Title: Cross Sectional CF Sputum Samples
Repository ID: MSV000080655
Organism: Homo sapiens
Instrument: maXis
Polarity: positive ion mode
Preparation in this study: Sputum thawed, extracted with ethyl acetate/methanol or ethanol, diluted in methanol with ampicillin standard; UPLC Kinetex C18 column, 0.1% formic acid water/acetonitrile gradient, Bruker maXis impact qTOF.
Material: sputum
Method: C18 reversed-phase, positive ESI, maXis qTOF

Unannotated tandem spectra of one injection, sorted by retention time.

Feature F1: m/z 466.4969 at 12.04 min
102.0922 23
125.0793 13
135.0016 25
148.0236 13
184.8891 22
194.0738 13
214.2107 13
225.0901 13
226.9520 15
241.0047 16
243.2472 13
322.9109 13
356.1645 13
466.4966 100

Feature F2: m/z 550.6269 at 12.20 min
80.9470 16
104.0090 14
107.9689 14
135.0038 30
198.8669 16
210.0467 14
216.9230 20
218.9211 25
226.2600 14
226.9453 15
299.3442 23
310.2062 17
363.1945 14
550.6220 100

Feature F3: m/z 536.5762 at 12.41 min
55.9694 6
135.0043 7
198.8606 7
203.0676 6
205.0867 7
206.8898 7
234.0194 7
241.0073 7
256.2587 10
264.2607 7
282.2793 21
284.2954 14
299.3033 9
536.5715 100

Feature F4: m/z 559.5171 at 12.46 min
90.9775 21
158.9682 14
160.0358 13
164.0033 14
216.9249 22
218.9211 20
226.9475 31
264.8528 16
273.0889 13
290.9434 14
296.8971 13
308.2976 13
371.1730 19
559.5181 100

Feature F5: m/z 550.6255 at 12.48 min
96.9286 15
109.1099 14
125.0677 14
175.0404 14
193.1188 14
240.2696 13
242.8496 16
254.0507 17
268.9781 14
270.3230 13
282.3153 13
296.9858 13
508.5463 23
550.6260 100

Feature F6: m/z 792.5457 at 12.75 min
89.0633 25
124.0875 63
126.0807 22
127.0864 47
129.1040 24
184.0699 100
254.8188 22
276.8803 23
334.9628 25
402.9612 26
607.3904 34
663.4568 39
664.4540 24
755.3181 23

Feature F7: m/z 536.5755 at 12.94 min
134.0125 12
138.9039 13
202.2157 12
203.0419 12
206.8914 12
208.8931 20
218.2528 12
226.9500 17
282.2792 61
282.3164 19
284.3421 13
299.3031 25
496.5414 12
536.5735 100

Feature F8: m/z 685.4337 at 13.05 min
176.0680 15
178.9043 16
190.0184 15
200.0338 17
216.9193 19
226.9547 21
270.9843 21
342.7752 14
354.0923 14
382.8548 17
496.2658 25
516.8698 16
647.9163 16
685.4326 100

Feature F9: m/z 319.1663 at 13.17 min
184.1136 12
199.1019 18
212.1088 12
213.1146 37
214.0392 13
214.7727 13
223.1053 11
223.1528 11
237.1114 16
261.1120 16
276.1222 13
278.1403 25
302.1307 12
319.1674 100

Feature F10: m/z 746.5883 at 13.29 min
89.9281 7
94.8555 7
97.0998 7
110.1048 6
184.0736 100
185.0778 14
226.9481 6
267.2694 9
603.5253 7
604.5530 10
605.5463 41
606.5505 26
744.5775 8
746.5863 8
